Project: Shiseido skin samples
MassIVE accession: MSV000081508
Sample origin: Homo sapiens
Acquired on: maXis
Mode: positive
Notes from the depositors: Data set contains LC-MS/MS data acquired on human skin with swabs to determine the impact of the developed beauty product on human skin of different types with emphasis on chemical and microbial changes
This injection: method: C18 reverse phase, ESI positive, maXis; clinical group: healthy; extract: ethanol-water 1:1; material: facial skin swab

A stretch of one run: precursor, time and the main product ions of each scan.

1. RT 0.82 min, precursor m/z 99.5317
79.018: 40
87.001: 30
88.023: 81
97.029: 100

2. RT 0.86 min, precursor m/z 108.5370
98.512: 100

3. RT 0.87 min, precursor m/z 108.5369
87.006: 40
88.024: 31
97.033: 29
98.512: 100
99.526: 31
100.511: 22

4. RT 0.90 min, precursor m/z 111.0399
79.021: 75
87.004: 96
88.026: 77
97.030: 78
99.015: 86
100.035: 100
111.039: 77

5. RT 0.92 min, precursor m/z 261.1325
95.081: 6
106.109: 1
182.969: 3
193.982: 6
197.130: 7
213.015: 4
214.994: 4
222.282: 1
225.063: 6
226.926: 4
232.846: 5
232.995: 2
237.009: 5
242.241: 5
242.953: 5
243.141: 14
244.147: 4
261.132: 100

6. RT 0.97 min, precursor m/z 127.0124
84.962: 49
89.940: 29
89.961: 56
99.003: 100
104.030: 44
108.996: 30
110.007: 33
110.061: 28
118.009: 51
120.022: 37

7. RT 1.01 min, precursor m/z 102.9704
79.018: 27
84.959: 100
88.021: 19
92.042: 12
92.116: 3
97.030: 17
102.968: 6

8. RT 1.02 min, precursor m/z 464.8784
236.870: 47
250.125: 21
251.024: 20
291.913: 21
292.898: 33
309.922: 24
312.014: 20
312.862: 24
314.855: 40
322.879: 38
332.882: 21
350.877: 51
358.857: 26
374.819: 54
378.846: 22
386.915: 24
392.833: 28
401.861: 20
403.823: 27
404.824: 25
405.015: 20
410.836: 39
411.839: 20
412.867: 23
419.954: 25
426.498: 28
428.851: 92
428.914: 20
430.841: 23
442.401: 36
446.811: 26
446.864: 100
447.871: 22
448.868: 51
453.882: 27
464.875: 67

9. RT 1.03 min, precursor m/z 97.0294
78.999: 100

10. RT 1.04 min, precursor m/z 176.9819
84.960: 10
97.990: 6
121.958: 5
139.967: 15
140.958: 7
142.984: 10
158.965: 9
158.984: 7
159.973: 21
174.984: 6
176.981: 100

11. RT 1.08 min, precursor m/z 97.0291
79.001: 100

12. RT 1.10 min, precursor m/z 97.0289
79.003: 100

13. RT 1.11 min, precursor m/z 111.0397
74.975: 17
79.018: 22
88.022: 66
91.028: 46
99.010: 29
100.031: 100

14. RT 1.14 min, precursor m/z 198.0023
132.045: 100
141.006: 70
152.947: 43
170.964: 8
174.978: 56
179.049: 76
179.991: 72
180.943: 64
188.976: 54

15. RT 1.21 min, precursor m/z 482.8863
206.044: 20
229.121: 25
234.949: 20
296.849: 31
304.331: 22
310.919: 51
332.867: 42
333.905: 35
343.735: 25
350.879: 77
352.885: 34
356.811: 26
368.886: 44
372.394: 34
374.150: 39
374.831: 21
375.781: 22
375.815: 46
376.824: 20
384.790: 25
405.859: 23
410.842: 25
412.847: 22
417.843: 25
427.807: 35
428.843: 33
428.873: 43
434.843: 35
435.125: 34
444.856: 32
446.859: 61
448.858: 36
458.326: 25
462.823: 25
464.882: 100
479.825: 22

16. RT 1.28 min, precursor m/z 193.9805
122.016: 10
133.090: 14
134.956: 12
138.930: 12
151.073: 11
151.945: 10
156.971: 12
166.984: 10
170.958: 10
174.970: 53
175.981: 17
176.980: 100
178.224: 4
193.984: 10

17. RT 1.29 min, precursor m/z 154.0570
124.975: 23
125.000: 15
125.986: 12
126.069: 15
131.973: 15
132.041: 20
133.955: 6
133.977: 21
135.954: 17
136.074: 9
142.980: 19
143.004: 11
145.001: 13
154.058: 100

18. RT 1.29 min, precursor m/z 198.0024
84.962: 61
134.947: 21
140.955: 16
150.993: 19
156.972: 15
158.945: 31
158.978: 22
174.972: 57
180.175: 6
180.944: 11
188.978: 15
191.033: 18
194.993: 9
198.003: 100

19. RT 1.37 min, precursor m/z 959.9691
677.956: 3
713.989: 2
766.193: 2
771.820: 1
782.213: 1
782.907: 1
783.392: 1
830.643: 4
830.735: 2
880.819: 2
887.655: 2
902.049: 1
916.654: 2
922.024: 2
950.594: 2
957.957: 2
958.008: 2
959.965: 100

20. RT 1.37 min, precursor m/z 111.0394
79.034: 12
86.069: 9
87.004: 100
88.023: 89
97.028: 89

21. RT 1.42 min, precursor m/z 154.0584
104.026: 9
108.844: 2
118.941: 7
125.002: 16
131.975: 7
132.041: 15
133.984: 5
134.018: 2
135.059: 5
136.958: 10
142.982: 8
154.056: 100

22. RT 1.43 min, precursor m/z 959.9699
193.953: 1
566.969: 4
617.065: 1
657.677: 6
689.242: 4
719.721: 6
728.755: 5
763.685: 7
789.990: 4
831.191: 6
847.951: 3
902.013: 4
959.959: 100

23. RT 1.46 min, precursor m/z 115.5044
106.496: 67
109.161: 100

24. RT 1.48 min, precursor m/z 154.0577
106.965: 8
106.990: 4
110.030: 10
119.035: 17
123.040: 8
125.005: 7
132.042: 19
133.981: 12
134.984: 4
135.943: 7
141.050: 8
145.988: 12
154.056: 100

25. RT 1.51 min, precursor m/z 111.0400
88.022: 66
90.453: 20
90.524: 19
99.531: 100
108.536: 20

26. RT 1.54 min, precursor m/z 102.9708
79.089: 2
84.960: 100
85.016: 3
85.961: 6
102.972: 27

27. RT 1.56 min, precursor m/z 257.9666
107.074: 31
133.065: 37
133.083: 34
139.051: 31
152.041: 22
185.901: 26
206.063: 32
220.942: 39
222.954: 27
234.955: 60
238.853: 23
238.922: 23
239.149: 100
239.301: 38
239.764: 21
239.956: 14
240.150: 34
242.159: 24
252.946: 16

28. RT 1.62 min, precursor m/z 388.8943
212.918: 24
256.882: 23
261.126: 26
271.839: 42
274.898: 25
281.889: 28
283.818: 26
286.336: 32
305.943: 21
310.920: 46
311.880: 28
314.853: 38
316.848: 38
318.847: 22
319.873: 18
320.398: 20
334.846: 22
336.873: 54
340.907: 25
341.233: 20
348.871: 37
350.877: 92
352.869: 75
353.387: 26
355.883: 20
356.063: 31
359.251: 26
367.864: 26
370.196: 26
370.877: 100
371.895: 55
372.190: 49
372.895: 34
372.922: 20
372.995: 32
387.248: 36

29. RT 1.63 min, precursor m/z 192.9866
133.088: 23
157.961: 30
158.975: 27
169.993: 12
174.971: 96
175.004: 42
175.030: 20
176.978: 100
177.983: 25

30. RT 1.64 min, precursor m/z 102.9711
79.017: 35
84.960: 100
84.981: 12
88.024: 29
94.989: 9
102.969: 16

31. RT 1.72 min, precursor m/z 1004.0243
275.305: 2
287.178: 2
440.224: 2
508.334: 4
509.278: 4
511.218: 3
605.532: 2
630.689: 10
758.655: 11
770.688: 8
786.648: 8
798.157: 8
799.629: 10
820.654: 7
847.588: 2
901.985: 9
922.001: 5
922.117: 8
941.365: 2
943.998: 100
944.997: 47
984.573: 9

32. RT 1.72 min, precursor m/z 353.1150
103.051: 6
145.014: 4
161.119: 8
165.039: 2
175.030: 5
182.038: 5
207.056: 6
236.903: 8
237.098: 7
254.878: 3
254.945: 7
258.895: 7
263.080: 13
272.888: 6
274.888: 5
281.095: 5
284.927: 5
290.891: 4
296.050: 6
303.869: 4
306.894: 6
307.103: 100
308.113: 18
308.910: 16
309.112: 6
310.376: 9
310.898: 7
311.870: 6
314.881: 6
318.861: 3
330.237: 2
332.396: 5
334.906: 10
336.979: 7
338.074: 8
351.158: 5

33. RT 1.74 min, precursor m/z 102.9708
84.960: 100
97.026: 11
101.024: 9
102.971: 20

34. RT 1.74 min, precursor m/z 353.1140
145.063: 7
157.014: 4
173.007: 4
175.035: 9
193.044: 7
249.064: 4
249.906: 7
254.875: 6
263.078: 8
279.886: 6
285.184: 5
289.165: 5
290.888: 4
290.897: 5
294.251: 3
294.873: 6
303.189: 4
307.107: 100
307.215: 6
308.109: 23
308.182: 6
308.905: 11
311.064: 6
311.183: 4
314.878: 7
322.993: 4
324.886: 4
324.940: 3
330.922: 3
334.908: 4
334.926: 4
336.914: 6
345.120: 5
345.867: 6
351.157: 9
353.109: 3

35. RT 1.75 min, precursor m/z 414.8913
141.101: 30
269.052: 31
269.922: 38
295.042: 48
299.848: 37
300.814: 37
300.874: 51
305.005: 31
307.169: 35
309.874: 41
310.833: 42
314.838: 76
323.863: 35
325.879: 45
332.845: 62
347.203: 50
359.196: 46
360.862: 39
363.327: 60
368.208: 51
368.865: 78
370.877: 37
375.906: 57
378.871: 36
381.149: 54
383.359: 56
386.892: 100
386.973: 39
387.890: 36
388.892: 31
390.691: 43
396.891: 66
396.941: 41
396.974: 38
397.402: 38
397.842: 77

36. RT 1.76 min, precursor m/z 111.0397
79.017: 26
87.003: 33
87.908: 30
88.024: 67
91.030: 22
97.029: 100
97.930: 22
99.012: 7
100.022: 6
108.018: 26

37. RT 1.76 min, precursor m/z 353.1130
119.004: 4
175.021: 5
183.112: 5
201.051: 3
233.859: 3
237.076: 7
251.016: 3
254.877: 4
256.001: 3
256.233: 2
262.147: 3
263.077: 15
272.864: 3
272.891: 6
276.923: 9
281.097: 6
288.870: 4
290.903: 6
296.867: 4
307.107: 100
308.121: 15
308.907: 2
309.114: 4
311.891: 5
316.867: 5
323.096: 3
325.069: 2
333.906: 5
334.171: 4
336.905: 7
339.398: 5
349.921: 3
350.937: 3
353.108: 4

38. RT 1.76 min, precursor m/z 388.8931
174.038: 22
264.841: 11
275.877: 12
276.890: 15
277.098: 14
284.860: 15
297.843: 14
300.838: 16
308.175: 13
309.026: 11
309.878: 11
313.369: 13
314.854: 14
316.851: 13
328.866: 11
328.886: 12
328.944: 14
329.899: 17
329.925: 16
332.875: 27
337.999: 12
341.234: 10
349.364: 16
350.410: 16
350.866: 11
350.893: 13
351.146: 14
352.883: 11
353.850: 11
354.880: 32
359.239: 16
368.891: 25
370.891: 45
378.385: 11
386.913: 14
388.891: 100

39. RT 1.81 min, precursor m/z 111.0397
74.976: 8
79.020: 53
87.007: 25
88.024: 28
91.949: 19
95.999: 30
97.029: 100
97.117: 8

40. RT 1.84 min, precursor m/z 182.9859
97.967: 27
124.972: 16
125.053: 27
131.979: 51
133.979: 75
142.986: 39
143.999: 31
148.974: 19
152.952: 28
159.970: 100
160.007: 17
163.959: 25
165.003: 23
172.967: 50
173.107: 22
177.978: 17
